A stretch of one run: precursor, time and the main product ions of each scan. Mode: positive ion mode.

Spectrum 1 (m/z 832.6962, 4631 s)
big peaks (over 40%): 183.986
mid-size peaks (10 to 40%): 184.955 355.079 772.844 814.609 815.584
small peaks (up to 10%): 186.040 281.100 705.540 716.034 774.426 788.466 796.054 800.384

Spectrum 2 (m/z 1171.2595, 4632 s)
big peaks (over 40%): 448.335 501.275 790.670 885.307 1034.185 1064.715 1086.890 1110.993 1128.053 1133.157 1136.299 1140.986 1153.464 1162.492

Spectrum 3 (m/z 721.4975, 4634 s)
big peaks (over 40%): 184.017
mid-size peaks (10 to 40%): 185.044 661.482 662.893 677.283 702.887 703.674 704.600 712.383
small peaks (up to 10%): 595.379 647.524 663.929 685.894 686.839

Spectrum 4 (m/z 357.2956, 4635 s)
big peaks (over 40%): 115.038
mid-size peaks (10 to 40%): 205.960 287.002 332.933
small peaks (up to 10%): 109.100 123.115 224.975 263.014 286.891 296.921 314.920 339.224 339.254 350.944

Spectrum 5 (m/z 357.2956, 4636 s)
big peaks (over 40%): 245.091 339.293
mid-size peaks (10 to 40%): 115.103 132.985 227.044 297.138 340.181
small peaks (up to 10%): 235.008 265.232 283.230 315.214 321.186 329.322 348.661

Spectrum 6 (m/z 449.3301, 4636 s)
big peaks (over 40%): 391.116 431.310
mid-size peaks (10 to 40%): 290.252 291.174 389.118 403.188 405.884 413.270 432.262 433.363
small peaks (up to 10%): 347.071 369.238 386.346 393.100

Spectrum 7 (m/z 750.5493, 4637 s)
big peaks (over 40%): 184.071
mid-size peaks (10 to 40%): 185.074 398.990 399.990 400.991
small peaks (up to 10%): 186.074 316.897 361.268 387.285

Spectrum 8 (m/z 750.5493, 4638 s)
big peaks (over 40%): 183.980 364.328 390.293 691.868 692.895 732.736
mid-size peaks (10 to 40%): 185.083 361.289 387.273 609.774 690.439 707.576 731.702 733.573

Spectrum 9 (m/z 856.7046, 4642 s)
big peaks (over 40%): 183.982
small peaks (up to 10%): 592.605 839.732

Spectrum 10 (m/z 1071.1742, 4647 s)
big peaks (over 40%): 1053.257 1071.169
mid-size peaks (10 to 40%): 390.044 983.095 1020.632 1058.484
small peaks (up to 10%): 330.102 389.050 426.090 799.823 1028.224 1029.569 1032.250 1054.030

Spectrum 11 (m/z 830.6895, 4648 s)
big peaks (over 40%): 183.997

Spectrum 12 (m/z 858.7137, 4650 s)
big peaks (over 40%): 183.996
mid-size peaks (10 to 40%): 184.994 840.913 841.724
small peaks (up to 10%): 186.076 798.767

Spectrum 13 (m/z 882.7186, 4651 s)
big peaks (over 40%): 184.089
mid-size peaks (10 to 40%): 599.602 626.570 823.785
small peaks (up to 10%): 600.546 614.517 616.678 625.820 697.252 770.763 822.566 824.876 852.803 864.864

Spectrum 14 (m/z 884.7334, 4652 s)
big peaks (over 40%): 184.033 867.409
mid-size peaks (10 to 40%): 185.209 601.586 627.616 824.704 866.381
small peaks (up to 10%): 599.780 603.054 846.858 848.811 849.747 875.554 876.229

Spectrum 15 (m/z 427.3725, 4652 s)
big peaks (over 40%): 101.058 111.042 129.053
mid-size peaks (10 to 40%): 312.917
small peaks (up to 10%): 95.084 109.100 121.027 121.099 139.110 185.116 234.109 300.950 324.320 329.955

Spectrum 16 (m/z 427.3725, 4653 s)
big peaks (over 40%): 269.161
mid-size peaks (10 to 40%): 129.010 287.233 409.286
small peaks (up to 10%): 185.098 315.186 367.063 410.276

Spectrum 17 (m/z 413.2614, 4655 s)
big peaks (over 40%): 301.211 353.100 395.275
mid-size peaks (10 to 40%): 129.126 255.198 267.266 269.197 354.724 355.382 367.312 371.170 377.318 396.267 404.483

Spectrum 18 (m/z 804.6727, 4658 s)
big peaks (over 40%): 183.993
small peaks (up to 10%): 186.038 591.447 783.948 786.545 787.658

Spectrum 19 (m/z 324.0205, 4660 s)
big peaks (over 40%): 263.913 264.984
mid-size peaks (10 to 40%): 306.280
small peaks (up to 10%): 265.987 305.323 307.231

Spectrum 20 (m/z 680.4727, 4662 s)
big peaks (over 40%): 624.460 662.410 663.411
mid-size peaks (10 to 40%): 568.544 620.424 621.843 650.876
small peaks (up to 10%): 441.257 595.187 622.526 623.579 644.254 652.245 671.362

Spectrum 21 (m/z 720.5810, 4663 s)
big peaks (over 40%): 184.006
mid-size peaks (10 to 40%): 701.935 702.637 703.545
small peaks (up to 10%): 579.679 685.592

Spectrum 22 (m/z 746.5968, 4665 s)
big peaks (over 40%): 184.016
mid-size peaks (10 to 40%): 605.580
small peaks (up to 10%): 547.396 728.812 729.623

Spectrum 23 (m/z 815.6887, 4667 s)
big peaks (over 40%): 184.000
mid-size peaks (10 to 40%): 779.631 797.804
small peaks (up to 10%): 505.481 587.602 613.566 614.623 729.267 757.637 793.019 794.222 798.751

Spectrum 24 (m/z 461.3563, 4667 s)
big peaks (over 40%): 222.973
mid-size peaks (10 to 40%): 137.999 149.021 179.024 223.974 224.976 459.182
small peaks (up to 10%): 95.084 97.100 109.100 123.079 161.998 205.959 457.168

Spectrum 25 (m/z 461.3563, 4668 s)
big peaks (over 40%): 401.112 403.153 443.363
mid-size peaks (10 to 40%): 141.141 155.146 289.146 303.258 307.153 377.280 384.271 405.319 419.308 444.256
small peaks (up to 10%): 415.348

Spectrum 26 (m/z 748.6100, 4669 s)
big peaks (over 40%): 183.975
mid-size peaks (10 to 40%): 364.331 385.301 730.482 731.560
small peaks (up to 10%): 184.996 186.070 563.698 607.343 688.527 689.878 690.926

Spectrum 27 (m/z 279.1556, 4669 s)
big peaks (over 40%): 149.021 201.043 207.972 219.053
mid-size peaks (10 to 40%): 95.084 107.085 109.100 121.099 123.115 135.115 205.970 206.972 222.973 236.999

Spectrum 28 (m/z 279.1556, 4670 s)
big peaks (over 40%): 205.048 261.199
mid-size peaks (10 to 40%): 149.159 150.805 167.030 172.935 203.210 219.058 220.944 223.237 233.164 237.163 251.121
small peaks (up to 10%): 193.086

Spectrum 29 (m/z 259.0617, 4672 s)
big peaks (over 40%): 199.147 241.188
mid-size peaks (10 to 40%): 147.118 156.994 185.208 201.139 213.159 215.183 217.005 227.162 231.131 242.161 259.061
small peaks (up to 10%): 203.053

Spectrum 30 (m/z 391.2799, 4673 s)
big peaks (over 40%): 148.936 279.073
mid-size peaks (10 to 40%): 113.105 166.963 261.004 373.243
small peaks (up to 10%): 71.085

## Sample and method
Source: Homo sapiens
Mass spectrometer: LTQ Orbitrap Velos
Strain: Calu-3
Time: 48 h
Method: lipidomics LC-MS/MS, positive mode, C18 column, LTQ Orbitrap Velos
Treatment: pandemic H1N1 influenza virus (Cal04)
Material: cultured lung cells, lipid extract
Extract: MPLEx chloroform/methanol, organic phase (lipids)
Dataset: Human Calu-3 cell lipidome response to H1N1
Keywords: omics, lipidomics, H7N9
